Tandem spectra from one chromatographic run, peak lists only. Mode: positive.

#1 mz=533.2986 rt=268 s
{"mz": [81.0376,122.1065,189.1106,227.1286,298.1646,305.1677,309.1703,345.1919,377.2455,388.2513,417.2181,477.3282,497.2836,515.3048,530.2963,531.2920,531.3450,533.3052], "intensity": [9,9,15,13,11,8,11,10,8,11,9,12,9,16,10,30,21,100]}

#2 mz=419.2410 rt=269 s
{"mz": [109.0896,109.1107,163.1139,181.0936,217.0854,217.1030,220.1126,227.1285,229.1416,233.1124,240.8302,245.1341,359.0665,361.2300,399.2400,403.2502,417.2297,419.2407], "intensity": [5,5,6,5,5,5,5,21,10,6,5,12,6,6,25,5,28,100]}

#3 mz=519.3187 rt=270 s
{"mz": [97.0626,133.0883,145.1027,153.0916,173.0804,273.1615,341.1364,341.1980,345.2038,355.2063,373.2373,388.7207,481.2461,483.3043,499.2924,501.3112,502.2975,517.3121], "intensity": [14,14,14,13,13,16,13,30,16,15,34,16,22,18,14,22,14,100]}

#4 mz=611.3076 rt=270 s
{"mz": [125.0946,171.1027,207.1315,227.1291,235.1564,286.1678,311.1441,387.2079,393.2246,423.1994,437.2171,444.7018,561.3882,593.3316,607.3491,608.3066,609.3569,611.2990], "intensity": [13,17,21,14,20,14,17,13,13,17,14,15,13,14,18,28,45,100]}

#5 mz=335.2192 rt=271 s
{"mz": [122.1071,133.1030,189.1101,189.1252,227.0560,241.1924,242.0976,261.8302,275.1412,281.1472,294.6853,305.2274,316.2017,317.2181,319.2253,333.1636,333.2005,335.2208], "intensity": [2,2,2,3,2,2,2,2,2,2,2,2,3,4,2,4,10,100]}

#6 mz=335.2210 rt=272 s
{"mz": [94.0742,124.0408,131.0401,135.1100,153.0964,174.1295,176.0760,195.0943,200.1167,240.1017,259.0136,266.2510,315.1927,317.2125,324.2812,333.1693,333.2072,335.2176], "intensity": [4,4,5,4,4,4,4,4,4,6,4,4,9,13,4,18,16,100]}

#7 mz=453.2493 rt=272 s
{"mz": [135.0840,135.1202,139.1148,147.0360,173.1234,180.0680,193.1243,204.0237,205.1185,245.1385,251.1213,268.1193,277.1767,338.1482,387.2240,436.2386,451.2735,453.2512], "intensity": [10,10,10,10,10,11,10,9,10,13,11,11,10,10,9,10,46,100]}

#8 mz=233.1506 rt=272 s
{"mz": [121.0733,136.1202,137.0603,145.0664,146.9977,174.1310,175.1497,183.0355,187.0971,188.0831,201.1018,207.1380,209.0455,211.0916,215.1790,216.1087,233.1510], "intensity": [9,7,7,5,4,5,5,5,7,6,7,4,6,5,5,5,100]}

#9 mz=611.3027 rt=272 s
{"mz": [89.0573,95.0903,116.0839,173.1141,221.1361,277.1636,283.1588,321.1232,403.2237,409.2123,423.2040,471.1895,491.9784,573.2716,608.3612,609.2866,609.3205,611.3018], "intensity": [6,6,6,5,7,6,7,7,8,10,10,6,7,6,16,19,20,100]}

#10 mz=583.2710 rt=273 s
{"mz": [123.0445,177.1155,189.0441,221.1417,285.0969,345.1853,359.1772,373.1910,379.2054,380.2019,409.1893,455.9777,552.2825,579.8431,580.3544,581.3033,581.3359,583.2736], "intensity": [10,8,8,14,9,8,9,8,8,8,9,8,8,8,57,43,34,100]}

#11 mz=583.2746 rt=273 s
{"mz": [133.0846,143.1106,170.1166,177.1161,187.1067,249.1789,279.1537,379.2118,395.1687,399.2538,409.1893,465.2432,579.8552,580.3672,581.2772,581.3201,581.3625,583.2727], "intensity": [9,12,8,11,9,10,10,9,9,10,10,9,9,21,18,26,36,100]}

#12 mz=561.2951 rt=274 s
{"mz": [83.0890,89.0604,125.0968,131.0707,133.0831,143.0714,153.0932,177.1148,199.1004,213.1150,227.1286,373.1854,379.1819,383.2202,467.1840,543.2857,545.3311,559.3237], "intensity": [25,18,14,18,21,15,17,24,15,24,56,29,16,14,18,29,18,100]}

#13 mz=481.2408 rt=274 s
{"mz": [153.0747,157.1032,177.1129,181.0920,191.1421,287.0820,295.1515,320.1803,335.2216,344.1898,411.1651,443.2856,478.3087,478.3273,479.2645,479.2975,479.3458,481.2448], "intensity": [13,15,13,18,16,13,13,12,12,17,12,13,18,24,37,62,24,100]}

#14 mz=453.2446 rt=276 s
{"mz": [99.0789,133.1018,147.1003,159.0821,227.1299,263.1201,282.1239,284.1060,301.1683,323.1993,346.2638,385.2497,419.2966,431.6819,435.2526,451.2685,451.3198,453.2473], "intensity": [11,12,10,12,25,10,12,11,11,13,12,12,14,12,12,72,10,100]}

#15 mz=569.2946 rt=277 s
{"mz": [89.0602,123.0425,133.0868,151.1140,177.0472,209.1101,227.1294,231.0243,291.1892,381.1867,395.2000,489.2464,555.3489,566.3748,566.4641,567.3054,567.3724,569.2929], "intensity": [5,3,5,3,4,4,6,3,3,8,8,3,3,13,3,11,4,100]}

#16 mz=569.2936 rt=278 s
{"mz": [81.0718,89.0561,123.0761,125.0985,171.1111,189.1136,227.1279,250.1530,381.1841,409.2162,423.1953,452.2626,534.2702,565.3691,566.3011,566.3740,567.3104,569.2941], "intensity": [4,4,4,3,3,3,5,3,4,12,4,4,3,4,4,7,23,100]}

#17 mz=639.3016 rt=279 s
{"mz": [115.0771,133.0866,177.1123,189.1087,215.1460,309.2024,335.2179,399.2371,411.2633,417.1954,437.2068,457.3420,488.7556,628.3563,636.3825,637.2904,637.3551,639.3047], "intensity": [8,10,16,13,7,7,8,6,7,7,7,7,6,7,10,17,26,100]}

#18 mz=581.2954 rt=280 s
{"mz": [89.0591,97.0675,133.0886,165.0869,210.1171,213.1167,267.1627,353.1917,363.1945,379.2028,425.2385,446.2590,463.2693,504.3029,543.3364,578.3360,579.3563,581.2928], "intensity": [10,8,9,7,9,10,7,7,8,7,8,7,12,7,7,24,82,100]}

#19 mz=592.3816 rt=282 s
{"mz": [89.0607,147.1176,177.1131,227.1268,237.1694,243.1611,323.1619,377.1990,380.2078,387.2057,425.2295,436.3066,523.2952,557.2938,589.2934,589.3389,589.3730,590.3206], "intensity": [100,23,59,44,30,26,27,28,32,36,23,30,27,41,34,56,32,32]}

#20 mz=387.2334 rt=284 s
{"mz": [109.0624,123.1191,127.1146,169.0966,189.1306,205.2004,267.1691,279.1460,280.2633,312.1327,335.1862,336.2499,341.1805,351.2597,380.1841,385.2241,385.2585,387.2371], "intensity": [9,8,7,8,7,7,7,10,8,7,7,8,7,10,7,15,12,100]}

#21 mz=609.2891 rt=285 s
{"mz": [89.0610,115.0739,125.0950,133.0843,177.1114,178.1190,209.0780,213.1666,231.1602,262.1578,422.1927,423.2062,425.1482,439.1648,453.2355,606.3594,607.3135,609.2871], "intensity": [7,8,6,6,11,7,9,5,9,5,5,5,11,6,5,11,19,100]}

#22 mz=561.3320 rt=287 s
{"mz": [97.0999,133.0888,183.1384,227.1266,231.1196,355.2187,373.2285,383.3084,387.2353,401.2112,415.2354,416.2386,505.3070,525.3030,543.3138,545.3340,559.3371,561.3308], "intensity": [17,22,19,52,18,32,41,19,20,40,35,18,17,24,66,18,41,100]}

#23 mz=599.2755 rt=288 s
{"mz": [89.0574,102.0683,127.0773,133.0844,153.0912,171.0993,221.1357,227.1284,245.0712,263.0823,283.0872,301.0956,411.1669,425.1734,596.3279,597.2969,597.3591,599.2783], "intensity": [15,14,12,39,16,19,19,18,16,16,13,14,29,15,17,48,43,100]}

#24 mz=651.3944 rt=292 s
{"mz": [103.0815,113.0608,133.0871,145.1002,146.0975,177.1145,261.0551,276.1424,293.2179,314.1063,507.2866,648.3765,648.7198,648.9919,649.3233,649.3564,649.4017,651.3953], "intensity": [11,13,13,10,10,14,10,13,11,10,13,14,16,10,29,28,38,100]}

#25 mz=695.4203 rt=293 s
{"mz": [81.0683,115.0778,133.0865,151.0625,159.1039,173.1190,184.0735,188.1101,349.2006,449.2470,604.3628,692.4057,692.4625,692.7485,693.3505,693.3737,693.4355,695.4156], "intensity": [10,13,13,11,11,17,14,10,12,11,10,27,10,20,18,19,11,100]}

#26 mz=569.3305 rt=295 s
{"mz": [89.0564,133.0902,171.1030,173.1212,227.1245,267.1552,287.1547,295.1536,409.1782,409.2200,410.2278,443.2586,553.2991,566.3727,567.2762,567.3173,567.3596,569.3269], "intensity": [6,8,4,4,6,4,5,4,6,18,5,4,5,4,6,15,15,100]}

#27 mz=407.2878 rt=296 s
{"mz": [85.0986,100.0540,109.0644,111.1126,129.0664,171.1059,184.0730,221.1236,305.1096,337.1770,350.1553,355.2753,362.1847,389.2832,391.2569,405.2290,405.2596,407.2891], "intensity": [10,10,11,10,18,11,16,14,10,10,10,10,13,11,13,24,14,100]}

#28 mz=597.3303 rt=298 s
{"mz": [89.0609,133.0893,143.1035,153.0888,173.1185,177.1134,211.0938,221.1414,227.1299,409.2249,413.2198,415.2336,438.2237,583.3148,593.2999,594.3567,595.3491,597.3223], "intensity": [12,7,3,4,4,5,4,5,4,11,5,4,5,11,3,5,35,100]}

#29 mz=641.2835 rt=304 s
{"mz": [89.0591,124.0821,133.0842,147.1038,227.0588,227.1279,228.1311,245.0716,263.0805,415.1614,453.1807,454.1876,469.2515,471.1924,472.1874,638.3700,639.3337,641.2840], "intensity": [13,8,11,7,20,31,8,24,25,7,37,11,8,9,8,8,15,100]}

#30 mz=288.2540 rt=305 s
{"mz": [88.0765,106.0871,107.0908,116.0558,121.1002,123.1154,152.0029,163.0729,185.1386,222.0240,227.1977,228.2043,233.1863,243.1470,255.1372,267.1104,271.1719,273.0705], "intensity": [16,100,15,8,10,12,6,6,6,6,22,19,7,7,6,6,7,6]}

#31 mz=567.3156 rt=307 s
{"mz": [87.0445,89.0571,133.0880,174.1217,189.0410,189.1178,243.1415,293.1370,379.2205,387.2375,407.2097,546.3250,553.3463,564.2880,564.3517,565.3345,565.3726,567.3228], "intensity": [9,20,11,10,10,10,9,9,11,11,9,9,13,9,28,40,74,100]}

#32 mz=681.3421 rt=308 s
{"mz": [89.0617,115.0757,133.0847,177.1135,213.1148,213.1308,231.1539,333.0714,359.8629,425.2750,437.2081,493.2436,647.3114,677.4366,678.3934,679.3660,679.4568,681.3488], "intensity": [11,11,40,24,8,8,8,7,10,8,11,8,9,9,11,36,63,100]}

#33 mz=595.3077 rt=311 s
{"mz": [83.0864,89.0580,123.0426,127.1124,133.0862,149.0973,177.1087,195.1091,205.1463,211.0939,221.1356,265.1736,393.1843,407.2009,592.3226,592.4125,593.3259,595.3126], "intensity": [8,26,10,8,15,8,11,7,7,10,14,9,7,11,11,13,34,100]}

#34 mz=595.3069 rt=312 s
{"mz": [89.0582,115.0745,133.0867,177.1118,195.1220,227.1281,264.7949,277.1024,283.1693,407.2045,409.2262,423.1837,562.8510,577.3467,581.3632,592.3560,593.3259,595.3132], "intensity": [4,4,11,7,5,5,3,6,4,10,4,3,3,3,4,11,30,100]}

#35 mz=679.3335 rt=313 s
{"mz": [89.0611,115.0754,124.0835,146.0996,151.0889,173.0908,173.1175,175.0963,184.0763,195.1101,228.1449,235.1593,293.2111,308.8412,337.0997,676.7568,677.3835,679.3276], "intensity": [22,17,15,20,21,17,12,13,15,15,16,16,13,16,12,22,33,100]}

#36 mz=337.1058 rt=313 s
{"mz": [136.0856,147.1158,148.0439,154.1255,181.1038,185.0075,213.1700,241.0925,249.1506,253.1865,258.1708,259.2086,262.0418,262.1413,295.1532,317.2078,335.2220,337.1065], "intensity": [7,6,7,6,7,7,5,8,7,6,7,8,7,7,7,8,36,100]}

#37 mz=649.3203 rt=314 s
{"mz": [89.0594,97.0629,99.0793,101.0605,115.0767,133.0837,173.1052,179.1033,235.0902,337.1013,461.2183,475.2214,612.2564,646.3957,647.3311,647.3976,647.7339,649.3209], "intensity": [16,6,12,6,7,14,6,8,6,11,15,7,8,8,8,16,18,100]}

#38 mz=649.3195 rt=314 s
{"mz": [89.0582,97.0646,133.0870,139.1125,155.0998,177.1111,189.1094,227.1284,239.1725,337.1125,518.3201,603.3702,645.6119,645.9076,647.2924,647.3781,647.7222,649.3193], "intensity": [5,4,10,5,5,6,4,4,4,4,4,4,4,5,4,15,8,100]}

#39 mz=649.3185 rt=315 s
{"mz": [89.0620,101.0608,133.0843,141.0931,155.1082,177.1134,217.1274,219.1560,227.1289,238.1320,249.1043,257.1580,319.1773,323.2228,333.1526,361.2066,647.3891,649.3228], "intensity": [4,5,7,7,5,9,6,4,5,4,8,4,4,4,5,4,17,100]}

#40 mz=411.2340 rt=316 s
{"mz": [109.1017,115.0726,135.1191,146.1108,151.0735,153.1005,159.1193,177.1717,201.1484,203.1900,211.0961,217.1448,268.1137,293.1237,295.2458,409.2546,409.3287,411.2335], "intensity": [11,6,5,6,5,7,10,9,8,6,9,6,7,6,6,10,12,100]}

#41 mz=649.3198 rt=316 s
{"mz": [89.0609,133.0858,186.1023,189.1323,249.1185,377.1315,435.9223,461.2146,475.2336,545.8184,611.3831,628.3414,640.6909,643.7238,646.3494,647.3281,647.3956,649.3218], "intensity": [24,11,10,8,9,7,8,8,16,10,7,10,8,10,12,12,29,100]}

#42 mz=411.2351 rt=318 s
{"mz": [81.0399,99.0388,147.1157,207.1076,227.1884,251.1998,263.0785,302.0846,323.1766,324.2770,350.1750,361.2378,393.2572,393.3188,409.2678,409.3011,409.3381,411.2375], "intensity": [8,10,8,7,7,8,8,9,8,7,8,8,12,7,9,9,9,100]}

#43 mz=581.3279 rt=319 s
{"mz": [89.0614,97.1022,133.0859,145.1028,167.1126,193.0811,227.1597,302.1927,318.1942,329.2148,393.2206,409.2266,421.2232,565.3315,578.2998,578.3444,579.3462,581.3343], "intensity": [16,12,23,8,12,8,10,9,8,10,12,12,15,9,15,13,46,100]}

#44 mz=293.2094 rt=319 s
{"mz": [81.0407,83.0874,125.0652,127.1101,150.1055,161.1398,184.1084,185.1895,191.0310,217.0629,224.0591,234.2124,248.0842,252.7440,265.0936,270.1643,291.1913,293.2079], "intensity": [8,7,7,8,8,11,9,8,7,10,8,7,10,10,9,11,19,100]}

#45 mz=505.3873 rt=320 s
{"mz": [151.0734,177.0939,199.1069,207.0307,221.1543,225.0970,248.0966,295.1121,299.2100,309.2315,350.3170,351.3127,359.1661,487.3165,501.2900,503.3232,503.3525,505.3913], "intensity": [5,5,8,6,7,39,6,7,6,6,100,20,7,6,8,34,33,90]}

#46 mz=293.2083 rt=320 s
{"mz": [97.0633,130.0767,147.1189,189.1074,193.0885,202.1065,205.0939,221.0589,235.0413,235.1668,247.0590,247.2120,257.1936,259.1160,273.1658,277.1223,285.1794,293.2101], "intensity": [6,7,10,7,7,7,13,7,6,8,10,6,9,9,14,7,6,100]}

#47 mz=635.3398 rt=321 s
{"mz": [145.1044,213.1166,219.0932,249.1083,253.1914,289.1555,317.2099,319.2214,339.1912,371.3295,409.2155,421.2317,423.2874,447.2383,475.2297,556.2247,633.3699,635.3399], "intensity": [3,3,4,4,4,3,3,4,4,3,4,3,3,5,9,3,10,100]}

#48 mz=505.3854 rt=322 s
{"mz": [131.0837,190.0896,216.1891,225.0962,321.1674,346.2659,350.3184,351.3178,352.3073,383.2332,385.2655,476.2808,485.2933,487.7423,502.3227,503.2927,503.3593,505.3861], "intensity": [3,4,4,14,4,3,100,32,3,4,4,5,4,3,3,22,17,91]}

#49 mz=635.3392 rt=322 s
{"mz": [101.0584,147.0981,153.0879,175.1443,243.1191,249.0997,261.0963,281.1504,335.2162,409.2120,411.2108,475.2751,558.3397,609.3779,632.3544,633.3561,633.4095,635.3367], "intensity": [5,5,6,5,5,7,5,6,5,9,7,5,10,5,8,27,10,100]}

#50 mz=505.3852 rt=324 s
{"mz": [127.1098,153.0884,157.1037,171.0891,225.0993,226.0852,227.1126,249.1429,291.1779,295.1748,350.3177,351.3203,485.3415,488.5228,502.3473,503.3052,503.3398,505.3872], "intensity": [3,3,4,5,14,4,4,4,4,4,66,17,5,4,5,11,16,100]}

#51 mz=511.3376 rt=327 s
{"mz": [89.0545,93.0729,99.0454,101.0661,109.0774,125.0957,153.1295,213.0212,263.1230,282.2759,303.2499,342.1662,350.1988,365.1845,437.3818,464.1908,509.3288,511.3358], "intensity": [6,4,4,4,4,4,4,4,4,9,4,5,4,5,5,4,8,100]}

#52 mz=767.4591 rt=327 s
{"mz": [173.0988,175.1200,206.1425,208.1118,261.1673,349.2021,415.2396,437.2247,507.3213,511.3383,569.0610,579.3458,763.4183,764.3875,764.4333,765.3657,765.4272,767.4552], "intensity": [6,5,5,7,5,5,6,10,5,11,5,9,7,5,6,10,16,100]}

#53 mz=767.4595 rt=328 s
{"mz": [128.0486,149.1314,160.0911,205.1228,227.1240,239.0662,241.1075,309.1839,511.3417,512.3447,571.8919,579.3543,686.8705,739.4537,763.4168,764.3999,765.4427,767.4619], "intensity": [4,6,4,4,7,4,5,5,13,7,4,6,4,4,14,6,29,100]}

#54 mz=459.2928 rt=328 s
{"mz": [145.1013,155.1005,217.1931,241.1606,259.1103,275.2350,282.2880,297.0963,303.1521,319.1803,331.1791,339.1748,421.2949,457.1992,457.2456,457.2800,457.3240,459.2925], "intensity": [5,8,5,7,6,6,6,5,6,6,7,7,5,6,12,7,14,100]}

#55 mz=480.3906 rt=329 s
{"mz": [133.0874,170.1137,183.0990,199.1207,199.1685,200.1025,200.1609,240.2700,243.0284,281.2976,282.2808,350.3143,351.3190,405.1711,425.2958,478.4062,478.4847,480.3919], "intensity": [6,6,6,6,13,25,9,9,5,13,8,75,16,5,5,42,6,100]}

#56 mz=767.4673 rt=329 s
{"mz": [125.0943,133.0808,138.1002,173.1331,191.1075,227.1256,349.1543,367.2374,578.3453,579.3510,595.3333,629.3781,685.4277,751.4500,763.4214,764.4126,765.4363,767.4724], "intensity": [6,6,4,5,5,5,5,4,5,7,4,5,4,6,7,12,35,100]}

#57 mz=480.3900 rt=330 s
{"mz": [81.0691,109.0617,177.1122,177.1669,183.1139,199.1328,199.1694,200.1022,240.2666,281.2959,291.1780,350.3170,351.3201,393.3551,477.2817,478.3017,478.4120,480.3919], "intensity": [5,4,6,5,4,5,8,29,8,8,4,84,19,5,5,4,29,100]}

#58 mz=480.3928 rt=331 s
{"mz": [89.0610,133.0898,165.0855,199.1643,200.1033,240.2668,281.2939,293.1751,324.3485,345.2451,350.3182,351.3202,405.1588,406.1643,478.2513,478.2917,478.4083,480.3913], "intensity": [4,2,2,8,15,4,6,2,3,2,39,9,4,3,3,3,13,100]}

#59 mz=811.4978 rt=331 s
{"mz": [149.0932,191.1328,227.1369,311.1005,325.1833,361.1048,408.2955,417.2643,444.2372,619.3572,787.4446,807.2205,807.3951,807.5129,808.4723,809.4220,809.4832,811.5059], "intensity": [11,12,13,11,10,11,11,12,10,13,11,13,11,13,19,27,29,100]}

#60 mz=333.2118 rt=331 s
{"mz": [89.0597,109.1025,161.1345,162.0976,165.0882,181.0551,187.0850,187.1142,193.1175,194.1585,205.0934,249.1492,251.1040,251.1652,274.1199,278.0662,295.2249,297.1827], "intensity": [62,56,52,100,56,46,48,52,86,46,54,46,56,50,60,58,54,56]}
